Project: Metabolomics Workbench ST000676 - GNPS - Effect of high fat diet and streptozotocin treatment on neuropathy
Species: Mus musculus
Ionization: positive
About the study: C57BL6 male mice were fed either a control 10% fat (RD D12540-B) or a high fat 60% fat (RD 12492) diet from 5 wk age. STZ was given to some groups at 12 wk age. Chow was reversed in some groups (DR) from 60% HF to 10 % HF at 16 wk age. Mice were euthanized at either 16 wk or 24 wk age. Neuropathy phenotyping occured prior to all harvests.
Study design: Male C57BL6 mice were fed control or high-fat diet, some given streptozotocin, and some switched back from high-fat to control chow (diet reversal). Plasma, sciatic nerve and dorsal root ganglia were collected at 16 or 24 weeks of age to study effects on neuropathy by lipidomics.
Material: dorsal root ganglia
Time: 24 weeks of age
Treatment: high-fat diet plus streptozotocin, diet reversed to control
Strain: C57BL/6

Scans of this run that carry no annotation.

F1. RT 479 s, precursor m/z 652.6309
[59.0617,6]
[252.2690,7]
[264.2689,33]
[282.2772,5]
[370.3694,1]
[379.2851,1]
[381.3001,7]
[547.4727,5]
[575.5003,1]
[576.5753,2]
[604.6061,11]
[616.6035,30]
[634.6169,100]
[652.6325,78]

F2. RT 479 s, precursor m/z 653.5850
[59.0623,9]
[252.2694,2]
[253.2751,3]
[264.2686,13]
[265.2723,12]
[282.2862,2]
[311.2338,3]
[354.2752,1]
[356.2881,1]
[371.3690,1]
[380.2885,1]
[381.3006,3]
[382.2946,3]
[385.2699,1]
[548.4781,4]
[577.5753,2]
[605.6130,5]
[616.6247,1]
[617.6083,31]
[634.6371,1]
[635.5353,2]
[635.6168,100]

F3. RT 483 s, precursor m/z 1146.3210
[221.0973,2]
[267.0049,2]
[281.0501,4]
[341.0129,4]
[341.0399,1]
[355.0696,17]
[371.1010,11]
[429.0849,10]
[445.1258,9]
[503.0976,2]
[503.1206,1]
[519.1394,2]
[577.1245,1]
[824.1395,2]
[1095.2444,1]
[1111.2661,5]
[1111.3059,10]
[1142.6991,1]
[1146.3356,100]

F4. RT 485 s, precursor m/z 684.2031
[73.0460,1]
[147.0644,1]
[207.0299,4]
[221.0835,4]
[223.0615,1]
[266.9994,3]
[281.0510,3]
[295.1135,1]
[324.9945,1]
[341.0161,13]
[355.0719,8]
[400.9828,1]
[401.0076,1]
[415.0376,1]
[429.0905,21]
[429.1152,2]
[475.0111,1]
[489.0641,1]
[611.4380,3]
[667.4860,2]
[684.2002,100]

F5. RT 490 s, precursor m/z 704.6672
[59.0632,10]
[184.0736,4]
[313.2740,1]
[313.2875,1]
[407.3162,1]
[425.4847,1]
[426.4897,3]
[628.6069,4]
[669.4620,1]
[704.6673,100]

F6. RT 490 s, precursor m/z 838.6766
[630.6186,1]
[632.6415,1]
[648.6318,1]
[654.6181,1]
[655.6170,10]
[658.6481,3]
[676.6564,2]
[778.6041,1]
[779.6154,18]
[838.6863,100]

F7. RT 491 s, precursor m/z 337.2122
[59.0624,100]
[121.1031,3]
[152.0452,3]
[201.0415,2]
[216.9524,2]
[254.1422,8]
[279.0843,6]
[279.1008,6]

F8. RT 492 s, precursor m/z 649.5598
[252.2680,13]
[253.2706,9]
[264.2678,61]
[265.2711,50]
[282.2783,9]
[283.2830,7]
[371.4048,3]
[385.3869,3]
[618.6117,2]
[619.6238,28]
[630.6208,3]
[631.6224,100]
[647.5577,4]

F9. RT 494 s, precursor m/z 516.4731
[338.3783,83]
[338.3978,22]
[354.3703,3]
[424.4939,2]
[424.5143,2]
[516.4757,100]

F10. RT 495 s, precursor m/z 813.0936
[184.0720,9]
[252.2705,5]
[253.2728,5]
[264.2681,38]
[265.2714,31]
[266.2757,10]
[282.2757,5]
[283.2872,4]
[384.3837,3]
[385.3964,2]
[614.6213,3]
[620.6257,13]
[630.6185,18]
[631.6181,19]
[632.6212,100]
[633.6384,10]
[633.6668,2]
[634.6463,13]
[648.6240,2]
[649.6361,8]
[650.6385,45]
[651.6304,2]
[794.6799,18]
[795.6752,3]
[795.6974,2]
[810.6759,4]

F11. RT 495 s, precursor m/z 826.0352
[123.1138,1]
[184.0670,1]
[245.2323,2]
[251.2595,2]
[262.2497,14]
[263.2572,9]
[264.2701,3]
[265.2745,1]
[278.2761,2]
[282.2847,2]
[615.6334,4]
[627.6057,1]
[627.6190,3]
[627.6454,8]
[629.6452,1]
[642.6009,7]
[644.6309,6]
[645.6412,49]
[646.6524,6]
[663.6349,9]
[664.6547,7]
[664.7021,2]
[685.6235,2]
[749.6572,4]
[766.5909,3]
[766.6120,16]
[807.6948,100]
[808.6653,2]

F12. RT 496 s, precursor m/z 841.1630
[86.1004,1]
[184.0720,36]
[264.2683,1]
[293.3041,1]
[392.3935,1]
[392.4159,1]
[448.3416,3]
[508.3664,1]
[525.3710,1]
[614.6320,3]
[632.6393,1]
[654.6027,2]
[654.6273,2]
[657.6282,4]
[657.6766,1]
[658.6452,2]
[660.6492,4]
[778.5985,3]
[778.6346,1]
[781.5636,1]
[781.6122,6]
[781.6772,1]
[782.6181,1]
[822.7079,5]
[823.7119,1]
[837.6609,1]
[837.6859,1]
[837.7276,1]
[841.1708,100]

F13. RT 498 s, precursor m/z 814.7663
[184.0730,5]
[264.2684,11]
[265.2715,11]
[266.2750,3]
[282.2791,1]
[283.2819,1]
[424.4878,3]
[604.6314,2]
[614.6224,2]
[615.6255,4]
[616.6295,11]
[618.6447,2]
[632.6337,5]
[633.6374,12]
[634.6411,36]
[651.6482,2]
[652.6506,6]
[794.6877,2]
[795.6920,2]
[796.6937,100]

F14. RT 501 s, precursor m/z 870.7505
[59.0634,10]
[184.0732,54]
[264.2687,11]
[614.6252,11]
[632.6351,43]
[650.6432,8]
[794.6889,100]
[812.6989,31]
[867.9379,8]

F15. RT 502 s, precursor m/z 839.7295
[264.2674,6]
[265.2741,4]
[634.6495,3]
[641.6402,5]
[656.6302,41]
[658.6630,3]
[659.6507,26]
[780.6238,100]
[821.7020,59]
[834.6780,4]

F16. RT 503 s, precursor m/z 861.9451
[354.4098,100]
[508.5471,2]
[662.6157,1]
[664.6515,1]
[676.6297,8]
[826.6981,3]
[826.7279,1]
[844.7122,4]
[861.9454,39]

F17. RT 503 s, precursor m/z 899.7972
[88.1125,3]
[184.0701,1]
[252.2674,1]
[264.2692,3]
[354.4089,1]
[508.5443,6]
[509.5480,9]
[598.5267,1]
[614.6180,3]
[632.6314,11]
[650.6447,3]
[656.6360,1]
[714.6495,5]
[780.6119,3]
[794.6870,37]
[812.6943,25]
[839.6942,15]
[840.5784,1]
[841.7103,2]
[869.6412,1]
[899.7976,100]

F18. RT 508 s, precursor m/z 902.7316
[184.0731,9]
[634.6451,1]
[652.6587,4]
[717.6766,11]
[814.7158,4]
[815.7095,2]
[844.6801,100]
[902.7279,36]

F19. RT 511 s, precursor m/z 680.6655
[263.2397,1]
[354.4063,2]
[381.3013,2]
[383.1378,1]
[383.3144,13]
[407.3172,18]
[409.3337,3]
[439.2025,5]
[495.2645,17]
[551.3292,21]
[575.5019,19]
[607.3916,31]
[662.6431,2]
[663.4556,100]
[680.6660,8]

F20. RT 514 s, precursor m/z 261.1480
[57.0713,5]
[98.9754,100]
[137.0957,8]
[140.0031,8]
[159.0027,28]
[159.0302,12]
[160.0335,16]
[177.0500,13]

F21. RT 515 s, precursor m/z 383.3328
[79.0583,1]
[95.0870,1]
[104.9912,1]
[107.0508,1]
[121.0947,1]
[135.1152,1]
[157.0991,1]
[211.1471,1]
[301.1426,34]
[301.1675,1]
[323.2161,1]
[323.2377,1]
[365.2412,1]
[383.3320,100]

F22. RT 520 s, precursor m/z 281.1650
[57.0735,1]
[121.0296,4]
[122.0329,3]
[123.0350,3]
[149.0230,51]
[150.0266,83]
[151.0285,100]
[151.1145,1]
[197.0949,1]
[205.0846,4]
[206.0907,7]
[207.0913,16]
[281.1659,25]

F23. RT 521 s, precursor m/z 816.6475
[184.0733,32]
[185.0759,4]
[636.6512,4]
[653.6628,2]
[654.6674,5]
[675.6295,100]
[798.6838,2]

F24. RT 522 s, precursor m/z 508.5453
[57.0725,1]
[95.0813,1]
[118.1196,3]
[200.2043,2]
[321.1978,1]
[354.4111,1]
[367.3140,4]
[406.4559,1]
[448.8118,5]
[462.4959,1]
[490.4836,2]
[490.5217,5]
[508.5494,100]

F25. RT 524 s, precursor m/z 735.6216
[59.0663,7]
[124.9967,4]
[184.0726,100]
[185.0762,26]
[339.2823,20]
[418.3350,14]
[556.5379,12]
[610.2701,12]
[677.6627,13]
[718.5052,9]

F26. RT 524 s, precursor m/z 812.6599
[184.0740,1]
[207.9970,3]
[252.2713,1]
[264.2690,12]
[282.2774,2]
[339.2835,2]
[355.4209,1]
[390.2790,4]
[392.2925,4]
[393.3256,1]
[393.3402,1]
[395.3532,1]
[418.3090,1]
[421.3693,8]
[423.3835,7]
[444.3338,2]
[474.3758,2]
[534.5668,1]
[602.6409,1]
[605.5543,1]
[614.6247,6]
[616.6312,1]
[627.5378,6]
[631.6138,2]
[632.6349,24]
[649.6146,1]
[650.6297,1]
[650.6498,2]
[671.6301,6]
[671.6754,1]
[725.5089,1]
[794.6855,57]
[812.6669,100]

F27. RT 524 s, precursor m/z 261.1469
[88.1164,9]
[98.9751,100]
[99.9799,44]
[140.0017,38]
[142.0312,12]
[158.0116,25]
[158.9951,37]
[159.0281,12]
[160.0041,19]
[177.0651,7]
[201.0609,35]

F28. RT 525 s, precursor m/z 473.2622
[59.0620,10]
[88.1114,2]
[295.1940,4]
[301.1381,4]
[361.1781,6]
[361.2063,1]
[378.9222,2]
[413.2457,5]
[413.2640,15]
[417.2435,5]
[417.2599,5]
[438.9502,6]
[442.8192,2]
[442.8385,3]
[473.2672,100]

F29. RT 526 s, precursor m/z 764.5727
[101.1085,1]
[102.1269,10]
[184.0746,1]
[185.0767,1]
[495.2502,1]
[551.3562,1]
[579.5063,2]
[579.5399,10]
[607.3943,1]
[607.4235,1]
[623.5094,1]
[663.4459,3]
[663.6176,1]
[762.2628,3]
[764.5710,100]

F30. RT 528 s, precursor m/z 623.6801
[88.1133,15]
[284.2932,1]
[536.5767,100]
[623.6815,31]

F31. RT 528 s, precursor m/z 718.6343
[109.0980,9]
[184.0762,33]
[265.2592,9]
[282.2766,30]
[282.2950,11]
[297.2626,3]
[339.2871,33]
[341.3068,67]
[343.3042,13]
[369.3462,4]
[417.3268,29]
[417.3457,33]
[438.4742,4]
[439.4930,10]
[440.4641,2]
[440.4850,14]
[536.5903,9]
[550.5923,5]
[577.4792,7]
[577.5244,42]
[603.5371,100]
[611.2479,5]
[683.5967,71]
[683.6296,21]
[683.6753,3]
[700.7477,10]
[701.5195,8]
[701.5606,3]
[701.5889,9]
[701.6144,93]

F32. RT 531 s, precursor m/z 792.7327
[88.1150,1]
[129.1097,1]
[184.0746,1]
[264.2670,1]
[536.5881,1]
[605.5203,1]
[605.5524,1]
[606.5436,2]
[606.5690,2]
[607.5598,13]
[607.5928,1]
[651.5270,3]
[677.6628,1]
[691.6447,3]
[734.5543,2]
[734.5895,1]
[774.5065,1]
[775.4927,1]
[792.7278,100]

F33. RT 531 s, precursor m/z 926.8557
[184.0703,2]
[302.1496,1]
[391.2645,1]
[534.8843,2]
[536.5745,100]
[648.5711,1]
[866.6464,1]
[868.6612,3]
[874.6279,3]
[882.1458,1]
[891.7037,2]
[894.6764,2]
[894.7029,1]
[895.6742,1]

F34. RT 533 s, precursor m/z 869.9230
[184.0734,28]
[663.6183,8]
[664.6204,14]
[664.6567,9]
[683.5922,4]
[684.6000,5]
[686.5867,5]
[686.6147,18]
[689.6413,6]
[711.6118,4]
[711.6607,4]
[764.7071,100]
[809.6046,5]
[810.5756,15]
[810.6165,24]
[810.6558,8]
[810.6750,12]
[826.5710,20]
[844.6719,18]
[844.7660,5]
[852.6487,9]
[865.7125,7]
[866.6497,13]
[866.7229,6]
[866.8907,5]

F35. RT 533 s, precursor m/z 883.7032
[146.9813,1]
[184.0723,12]
[689.6346,1]
[689.6644,1]
[711.6234,8]
[835.6182,12]
[872.7100,100]
[873.7156,8]
[883.6995,26]

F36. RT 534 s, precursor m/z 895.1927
[146.9813,10]
[689.6420,26]
[690.6497,11]
[711.6269,71]
[712.6244,38]
[835.6207,100]
[836.6203,65]
[895.1936,55]

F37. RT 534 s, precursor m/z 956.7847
[184.0710,9]
[872.7020,8]
[872.7510,2]
[873.7169,18]
[874.6041,2]
[894.6769,2]
[896.6332,1]
[896.6818,4]
[896.7289,2]
[898.7218,100]
[898.8149,1]
[956.7858,22]

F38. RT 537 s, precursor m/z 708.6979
[59.0626,8]
[263.2379,1]
[264.2673,1]
[265.2532,1]
[407.3161,5]
[409.3318,18]
[411.3467,7]
[435.3474,5]
[437.3616,1]
[575.5026,5]
[603.5339,15]
[632.6368,4]
[647.4617,1]
[650.6425,1]
[663.4641,1]
[708.6974,100]

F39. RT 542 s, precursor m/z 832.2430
[184.0730,7]
[185.0757,2]
[221.0847,4]
[266.9971,2]
[281.0514,9]
[308.3015,1]
[309.2966,1]
[341.0183,3]
[355.0722,20]
[369.1284,1]
[400.9810,1]
[415.0355,2]
[429.0853,4]
[503.1026,3]
[635.6317,2]
[647.5944,14]
[649.5190,2]
[669.6489,2]
[670.6906,1]
[689.6381,5]
[689.6638,2]
[690.6464,54]
[691.6506,70]
[717.6746,4]
[745.4706,3]
[769.4543,1]
[772.4258,1]
[773.4963,1]
[774.5488,1]
[829.9910,3]
[832.2380,100]

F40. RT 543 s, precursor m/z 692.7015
[59.0627,5]
[171.0042,1]
[301.1401,29]
[302.1489,16]
[412.4615,3]
[412.9539,2]
[413.2664,53]
[413.4545,2]
[414.2693,81]
[414.4395,2]
[419.2598,2]
[453.5080,2]
[577.5188,68]
[605.6733,2]
[634.6483,7]
[634.6778,3]
[674.6667,6]
[674.7310,3]
[675.4670,1]
[675.4922,5]
[692.7086,100]
